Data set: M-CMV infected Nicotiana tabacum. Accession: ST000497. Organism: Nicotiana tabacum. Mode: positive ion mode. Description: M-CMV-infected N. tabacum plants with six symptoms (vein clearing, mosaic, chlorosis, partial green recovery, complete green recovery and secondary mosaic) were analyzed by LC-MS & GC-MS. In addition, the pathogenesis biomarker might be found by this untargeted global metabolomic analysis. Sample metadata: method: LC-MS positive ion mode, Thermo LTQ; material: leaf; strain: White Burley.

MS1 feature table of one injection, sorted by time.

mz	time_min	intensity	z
236.1	3.71	5.9e4	-
145.1	3.71	2.6e4	-
179.1	3.71	2.0e4	-
237.1	3.71	1.7e4	-
377.6	3.71	1.4e4	-
512.4	3.71	1.3e4	-
276.2	3.71	1.2e4	-
471.6	3.71	1.2e4	-
387.3	3.71	1.2e4	-
681.4	3.72	2.5e4	-
146.1	3.72	1.6e4	-
405.3	3.72	1.5e4	-
468.4	3.72	3.6e4	1
273.3	3.72	1.5e4	-
543.6	3.72	1.4e4	-
267.1	3.72	1.1e4	-
268.0	3.73	1.7e4	-
462.0	3.73	1.4e4	-
274.2	3.73	1.3e4	-
383.3	3.74	1.4e4	-
456.3	3.74	1.3e4	-
370.3	3.75	4.6e4	-
209.2	3.75	3.9e4	-
360.1	3.75	3.1e4	1
763.8	3.75	2.2e4	-
365.2	3.75	1.9e4	-
271.2	3.75	1.6e4	-
759.7	3.75	1.6e4	-
386.3	3.75	1.5e4	-
890.5	3.75	1.4e4	-
540.4	3.75	1.4e4	-
455.4	3.75	1.1e4	-
303.6	3.75	4.9e4	-
517.2	3.75	1.7e4	-
473.1	3.75	1.5e4	-
347.3	3.75	1.3e4	-
539.4	3.75	1.3e4	-
461.4	3.75	1.3e4	-
411.4	3.75	1.2e4	-
401.5	3.76	4.4e4	1
